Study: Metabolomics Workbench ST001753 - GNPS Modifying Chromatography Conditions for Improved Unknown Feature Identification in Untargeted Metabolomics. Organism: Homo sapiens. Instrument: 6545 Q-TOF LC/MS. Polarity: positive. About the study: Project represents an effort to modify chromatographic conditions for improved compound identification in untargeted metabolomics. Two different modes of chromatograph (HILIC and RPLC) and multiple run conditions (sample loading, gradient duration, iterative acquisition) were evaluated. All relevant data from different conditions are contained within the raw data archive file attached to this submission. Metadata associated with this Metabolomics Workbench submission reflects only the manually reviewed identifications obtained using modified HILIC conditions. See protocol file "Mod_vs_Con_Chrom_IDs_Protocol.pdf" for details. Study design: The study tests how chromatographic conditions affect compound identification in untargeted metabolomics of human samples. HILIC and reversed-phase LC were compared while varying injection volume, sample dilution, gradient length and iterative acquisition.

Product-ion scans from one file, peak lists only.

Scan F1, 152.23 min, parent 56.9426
{55.9343, 100}
{55.9597, 2}
{56.0499, 18}
{56.0924, 1}
{56.2358, 2}
{56.9409, 22}
{56.9640, 10}
{56.9842, 1}

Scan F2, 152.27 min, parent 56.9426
{41.0380, 11}
{42.0100, 33}
{42.0385, 1}
{56.9424, 100}

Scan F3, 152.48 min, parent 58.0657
{42.0343, 93}
{43.0421, 54}
{58.0649, 100}

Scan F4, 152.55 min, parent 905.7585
{46.0659, 72}
{47.0687, 3}
{84.0895, 3}
{111.1179, 3}
{226.9516, 2}
{243.2078, 3}
{527.9199, 2}
{576.4941, 2}
{605.5510, 3}
{649.5018, 3}
{733.6996, 2}
{887.6465, 2}
{905.7545, 100}

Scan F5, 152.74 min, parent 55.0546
{53.9389, 100}
{54.9393, 2}

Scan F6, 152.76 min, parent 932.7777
{74.0965, 35}
{90.9768, 1}
{91.0523, 2}
{100.1118, 1}
{226.9500, 2}
{357.7591, 1}
{369.3474, 1}
{524.8375, 2}
{601.4924, 1}
{650.5162, 1}
{676.5226, 2}
{728.7242, 2}
{796.5073, 1}
{932.7740, 100}

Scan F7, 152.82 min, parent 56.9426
{41.0398, 14}
{41.0631, 1}
{56.9420, 100}

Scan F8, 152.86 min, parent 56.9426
{41.0253, 42}
{42.0346, 17}
{56.9422, 100}

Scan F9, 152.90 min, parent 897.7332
{258.1000, 1}
{421.8487, 1}
{469.8020, 1}
{498.8804, 1}
{627.5319, 1}
{752.1573, 1}
{752.7729, 1}
{762.3271, 1}
{829.5338, 2}
{897.7308, 100}

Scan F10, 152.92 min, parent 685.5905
{59.0508, 4}
{147.0607, 2}
{175.1484, 1}
{203.7737, 1}
{226.9514, 3}
{243.2097, 2}
{266.1747, 1}
{277.8966, 3}
{303.1741, 1}
{303.2293, 7}
{317.2329, 2}
{318.2369, 2}
{329.1773, 1}
{342.0081, 1}
{343.0056, 1}
{348.9430, 1}
{356.6772, 1}
{429.0946, 3}
{430.0689, 1}
{550.4365, 1}
{618.2358, 1}
{685.5869, 100}

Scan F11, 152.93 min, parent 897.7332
{274.1590, 1}
{430.8752, 1}
{517.8249, 1}
{539.8430, 1}
{616.4792, 1}
{642.8443, 1}
{684.7785, 1}
{686.7357, 1}
{739.4004, 1}
{745.8460, 1}
{750.9460, 1}
{829.5539, 1}
{897.7292, 100}

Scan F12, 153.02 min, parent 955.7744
{46.0654, 15}
{54.9367, 1}
{119.0814, 1}
{226.9427, 4}
{310.9100, 1}
{352.9826, 1}
{362.9228, 7}
{424.8930, 3}
{476.8405, 4}
{565.4612, 2}
{624.8337, 3}
{627.5134, 1}
{649.5162, 1}
{673.5127, 1}
{674.5074, 1}
{705.7474, 1}
{744.9822, 2}
{820.7346, 1}
{888.0345, 3}
{955.7686, 100}

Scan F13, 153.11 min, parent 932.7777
{74.0966, 19}
{123.1154, 3}
{226.9457, 1}
{315.2343, 1}
{488.8658, 2}
{524.8415, 1}
{599.4969, 1}
{605.1352, 1}
{625.5054, 1}
{626.5222, 1}
{627.5141, 1}
{649.5048, 1}
{650.4977, 1}
{675.5109, 1}
{675.5406, 1}
{676.5212, 2}
{728.5296, 1}
{728.8002, 1}
{819.2115, 1}
{864.7307, 1}
{865.7516, 1}
{932.7724, 100}

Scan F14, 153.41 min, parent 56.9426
{55.9347, 100}
{55.9629, 1}
{56.0495, 25}
{56.9351, 22}
{56.9412, 16}
{56.9654, 4}

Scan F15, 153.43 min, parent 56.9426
{55.9344, 100}
{55.9616, 1}
{56.0489, 22}
{56.9414, 21}
{56.9660, 4}

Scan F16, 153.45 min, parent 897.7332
{90.9752, 1}
{120.9742, 1}
{158.9629, 1}
{220.9440, 2}
{352.8888, 1}
{416.8659, 1}
{488.9504, 1}
{550.8394, 2}
{599.4821, 1}
{626.8250, 1}
{715.0849, 1}
{719.0307, 1}
{746.6459, 1}
{762.7944, 1}
{764.1895, 1}
{767.8163, 1}
{830.5616, 1}
{852.2598, 1}
{863.4683, 1}
{865.1337, 1}
{883.0299, 1}
{897.7307, 100}

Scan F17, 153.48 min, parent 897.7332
{226.9467, 2}
{319.2224, 1}
{336.9167, 1}
{362.9225, 1}
{383.0932, 2}
{444.9297, 1}
{684.6162, 1}
{733.1269, 1}
{761.7896, 1}
{829.5590, 1}
{830.5773, 1}
{851.6657, 1}
{864.5011, 1}
{865.1293, 1}
{866.6998, 1}
{897.7271, 100}

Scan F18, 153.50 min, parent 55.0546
{40.0304, 100}

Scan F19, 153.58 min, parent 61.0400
{44.0135, 100}
{44.0497, 39}
{44.0769, 2}
{44.4569, 8}
{45.0460, 32}
{45.0529, 45}

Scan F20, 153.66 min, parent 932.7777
{64.9771, 2}
{74.0958, 11}
{101.1107, 1}
{215.9050, 1}
{226.9490, 7}
{514.8942, 2}
{592.8466, 1}
{603.5159, 1}
{626.5208, 1}
{647.4971, 2}
{650.5096, 3}
{676.8004, 2}
{728.7521, 1}
{728.7988, 2}
{775.5059, 1}
{796.4819, 1}
{819.2740, 2}
{826.6869, 2}
{843.7380, 1}
{890.8003, 1}
{898.7629, 2}
{932.7723, 100}

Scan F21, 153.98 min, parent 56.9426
{41.0268, 22}
{56.9421, 100}

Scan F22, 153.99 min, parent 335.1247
{90.9750, 11}
{91.0530, 40}
{137.0061, 5}
{166.8707, 13}
{226.9156, 2}
{228.9079, 19}
{273.1436, 5}
{279.0611, 6}
{289.7934, 9}
{303.2215, 45}
{315.2368, 13}
{335.1200, 100}

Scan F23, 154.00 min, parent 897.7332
{226.9521, 4}
{404.8456, 2}
{608.8123, 1}
{615.4666, 1}
{680.6258, 1}
{744.7718, 1}
{746.6414, 2}
{829.5477, 1}
{865.9343, 1}
{881.6195, 1}
{897.7302, 100}

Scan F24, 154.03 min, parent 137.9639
{77.9421, 78}
{77.9638, 4}
{81.9359, 100}
{81.9781, 3}
{121.0835, 62}

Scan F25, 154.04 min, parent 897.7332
{88.1134, 3}
{158.9618, 1}
{276.9509, 1}
{520.7050, 1}
{735.5176, 1}
{762.8364, 1}
{771.4941, 1}
{829.5483, 3}
{830.5708, 2}
{897.7299, 100}

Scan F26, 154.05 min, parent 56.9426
{41.0284, 2}
{41.0395, 13}
{56.9424, 100}

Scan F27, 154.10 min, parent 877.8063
{83.0822, 3}
{95.0848, 5}
{151.1446, 4}
{263.2360, 6}
{264.2401, 5}
{266.2548, 6}
{551.4683, 3}
{551.4965, 3}
{575.4993, 42}
{576.5057, 76}
{577.5178, 35}
{578.5190, 71}
{579.5288, 28}
{580.5346, 73}
{581.5398, 11}
{603.5341, 41}
{604.5340, 100}
{605.5406, 14}
{606.5530, 10}
{809.5855, 5}
{860.7751, 5}
{877.8016, 77}

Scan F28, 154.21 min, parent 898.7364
{226.9522, 3}
{399.3527, 3}
{422.8921, 1}
{501.8432, 2}
{565.5087, 1}
{580.5336, 2}
{626.8864, 1}
{627.8096, 1}
{640.2261, 1}
{643.0643, 2}
{643.0898, 1}
{695.9876, 2}
{746.6393, 1}
{770.6902, 1}
{772.9341, 1}
{830.5698, 4}
{864.5535, 2}
{887.7767, 2}
{898.7330, 100}

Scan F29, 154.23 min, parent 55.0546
{53.0379, 100}

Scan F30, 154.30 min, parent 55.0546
{54.9370, 100}

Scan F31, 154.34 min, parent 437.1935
{64.9773, 5}
{71.0880, 2}
{90.9754, 12}
{100.1102, 4}
{139.0695, 2}
{149.1298, 5}
{151.1481, 5}
{220.9355, 1}
{221.1868, 2}
{238.8099, 3}
{239.0769, 3}
{277.1370, 1}
{300.9949, 2}
{301.2007, 4}
{303.1165, 2}
{317.8090, 7}
{327.7757, 2}
{333.8528, 2}
{342.8163, 3}
{405.1088, 4}
{406.0596, 4}
{437.1926, 100}

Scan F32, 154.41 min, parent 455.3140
{76.9966, 1}
{127.0737, 4}
{207.1757, 1}
{209.0723, 2}
{238.9037, 1}
{245.8969, 3}
{275.8001, 2}
{289.7875, 1}
{292.0558, 1}
{315.1546, 3}
{318.7826, 5}
{319.7863, 7}
{320.7849, 1}
{329.1704, 10}
{365.2224, 2}
{365.7858, 3}
{379.7768, 1}
{393.1965, 1}
{409.7856, 4}
{427.1581, 2}
{438.3462, 6}
{455.3109, 100}

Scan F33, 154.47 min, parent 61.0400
{43.0190, 18}
{44.0137, 100}
{44.0384, 3}
{44.0493, 5}
{45.0525, 5}

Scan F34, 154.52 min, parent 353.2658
{61.0387, 37}
{70.0644, 59}
{70.0907, 3}
{71.0868, 11}
{73.0824, 46}
{73.1076, 3}
{80.9475, 42}
{90.9782, 100}
{125.0223, 56}
{190.0988, 22}
{191.1167, 31}
{203.0469, 16}
{254.2120, 11}
{289.0478, 6}
{309.1934, 16}
{310.3448, 32}
{321.1715, 47}
{333.2436, 24}
{335.1838, 25}
{353.2661, 84}

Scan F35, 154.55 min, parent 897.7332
{226.9487, 1}
{294.9439, 1}
{474.9175, 1}
{490.8577, 1}
{599.9371, 1}
{617.4792, 1}
{625.8718, 1}
{724.7654, 1}
{762.0820, 2}
{788.6252, 1}
{829.5461, 1}
{829.8557, 1}
{830.5657, 2}
{881.9155, 1}
{893.6368, 1}
{897.7292, 100}

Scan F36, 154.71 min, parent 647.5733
{81.0293, 5}
{103.0118, 5}
{140.0683, 4}
{257.2298, 5}
{259.2344, 4}
{279.2282, 43}
{288.9243, 4}
{357.1532, 2}
{443.8709, 3}
{455.3109, 3}
{464.9066, 1}
{517.8843, 1}
{527.1765, 5}
{569.8406, 7}
{579.1364, 3}
{615.1086, 1}
{647.5652, 100}

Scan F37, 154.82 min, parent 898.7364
{43.0173, 3}
{226.9436, 2}
{275.2107, 1}
{514.8831, 1}
{540.8810, 1}
{544.8198, 1}
{559.8514, 1}
{594.5651, 1}
{627.2258, 1}
{647.4994, 1}
{700.8715, 3}
{721.8034, 1}
{746.6687, 2}
{763.0922, 1}
{770.5665, 3}
{826.5259, 2}
{830.5431, 3}
{830.9673, 1}
{832.5639, 1}
{835.6664, 1}
{853.1465, 1}
{898.7317, 100}

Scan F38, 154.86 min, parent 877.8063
{57.0688, 5}
{85.1004, 4}
{106.9524, 5}
{109.0982, 6}
{135.1171, 9}
{139.1135, 3}
{416.8473, 3}
{575.5009, 41}
{576.5072, 50}
{577.5142, 30}
{578.5209, 37}
{579.5343, 29}
{580.5349, 70}
{581.5434, 4}
{603.4800, 4}
{603.5319, 40}
{604.5355, 100}
{605.5366, 11}
{606.5418, 4}
{809.5750, 5}
{860.7915, 3}
{877.8041, 53}

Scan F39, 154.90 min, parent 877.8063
{69.0682, 5}
{83.0870, 7}
{165.1261, 6}
{263.2363, 17}
{314.2732, 8}
{390.3702, 6}
{482.8651, 5}
{575.5022, 44}
{576.5056, 96}
{577.5223, 24}
{578.5191, 32}
{579.5347, 42}
{580.5369, 72}
{581.5297, 10}
{597.4731, 6}
{603.5334, 47}
{604.5374, 100}
{605.5434, 5}
{658.8063, 7}
{809.5860, 5}
{860.7725, 5}
{877.8017, 63}

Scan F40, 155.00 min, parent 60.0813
{43.0183, 6}
{44.0502, 100}
{45.0579, 33}
{60.0816, 15}

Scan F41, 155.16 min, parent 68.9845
{40.4941, 52}
{41.0391, 74}
{42.0354, 100}
{42.0710, 3}
{43.0290, 89}
{43.0535, 3}
{51.9395, 62}

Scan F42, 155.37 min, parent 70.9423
{44.0507, 4}
{53.9399, 100}
{54.2966, 3}
{55.9348, 12}
{70.9423, 84}

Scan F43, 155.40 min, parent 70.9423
{40.9711, 2}
{44.0476, 3}
{44.2716, 4}
{53.9398, 100}
{55.9346, 27}
{68.0497, 4}
{70.9423, 89}

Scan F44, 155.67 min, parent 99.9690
{44.0503, 8}
{55.0546, 5}
{55.9350, 41}
{71.9298, 100}
{72.0810, 3}
{72.9372, 70}

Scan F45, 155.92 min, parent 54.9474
{40.4956, 18}
{54.9468, 100}

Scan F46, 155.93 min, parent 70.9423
{44.0490, 2}
{53.0293, 5}
{53.9392, 64}
{55.9346, 18}
{70.9420, 100}

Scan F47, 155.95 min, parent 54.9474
{53.9396, 100}
{53.9689, 1}
{54.9377, 30}
{54.9468, 45}
{55.0020, 6}

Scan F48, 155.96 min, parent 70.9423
{44.0501, 4}
{53.9397, 83}
{55.9349, 23}
{68.0497, 5}
{70.9419, 100}

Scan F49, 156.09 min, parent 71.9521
{42.0349, 8}
{44.0144, 7}
{44.0502, 27}
{53.9386, 5}
{55.0294, 3}
{55.9348, 100}
{55.9581, 10}
{56.0493, 7}
{57.0582, 17}
{71.9524, 85}

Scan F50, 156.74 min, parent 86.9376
{40.9693, 5}
{42.9651, 4}
{43.0539, 5}
{44.0129, 9}
{44.0501, 10}
{53.9395, 20}
{55.9349, 37}
{56.9418, 26}
{58.0644, 3}
{69.9342, 100}
{70.9423, 66}
{86.9383, 3}

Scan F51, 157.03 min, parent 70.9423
{53.9396, 100}
{53.9719, 2}
{55.9349, 43}
{70.9422, 72}

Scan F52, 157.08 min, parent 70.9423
{41.0386, 17}
{42.0340, 20}
{44.0493, 3}
{44.0597, 9}
{53.9399, 100}
{54.1458, 5}
{55.9349, 75}
{68.0495, 17}
{70.9425, 95}

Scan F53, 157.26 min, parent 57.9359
{41.0273, 2}
{41.0402, 2}
{42.0342, 18}
{43.0423, 3}
{55.9341, 2}
{56.0497, 1}
{57.9350, 100}

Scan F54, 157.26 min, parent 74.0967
{41.5106, 39}
{46.0658, 97}
{49.9890, 64}
{50.0158, 3}
{56.9359, 100}
{59.0345, 6}
{74.0969, 68}

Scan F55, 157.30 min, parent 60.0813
{42.0336, 15}
{43.0183, 12}
{44.0503, 100}
{45.0576, 17}
{60.0813, 7}

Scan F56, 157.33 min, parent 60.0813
{42.0347, 14}
{43.0191, 8}
{44.0502, 100}
{45.0581, 51}
{60.0818, 47}

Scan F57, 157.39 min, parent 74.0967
{40.9870, 38}
{41.9590, 48}
{41.9838, 2}
{42.0337, 10}
{45.0573, 31}
{46.0004, 45}
{49.9880, 100}
{56.0511, 14}
{56.9347, 75}
{57.9331, 9}
{58.0657, 33}
{74.0963, 58}

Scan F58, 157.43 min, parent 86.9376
{40.9697, 7}
{42.9668, 6}
{43.0536, 4}
{44.0095, 2}
{44.0496, 10}
{53.9389, 13}
{55.9351, 40}
{56.0486, 2}
{56.9428, 48}
{57.9338, 5}
{69.9337, 100}
{70.9417, 66}

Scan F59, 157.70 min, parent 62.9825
{47.0688, 100}

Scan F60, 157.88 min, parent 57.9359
{42.0347, 17}
{42.0598, 1}
{43.0429, 12}
{44.0506, 4}
{55.9346, 5}
{57.9356, 100}

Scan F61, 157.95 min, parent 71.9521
{42.0346, 23}
{43.9521, 3}
{44.0500, 100}
{44.0746, 2}
{55.0549, 8}
{55.9351, 93}
{55.9573, 26}
{56.0499, 20}
{57.0581, 16}
{57.2680, 6}
{70.0659, 12}
{71.9519, 66}

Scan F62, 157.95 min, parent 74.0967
{44.0500, 57}
{45.0341, 53}
{45.0592, 2}
{46.0023, 53}
{46.0283, 3}
{46.0659, 100}
{49.9872, 46}
{56.9351, 72}
{57.0450, 10}
{58.0309, 4}
{74.0968, 61}

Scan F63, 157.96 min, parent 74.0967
{41.0242, 4}
{44.0501, 10}
{46.0658, 100}
{49.9873, 38}
{50.1982, 2}
{50.4594, 3}
{55.9337, 10}
{56.9350, 80}
{57.9348, 18}
{74.0963, 34}
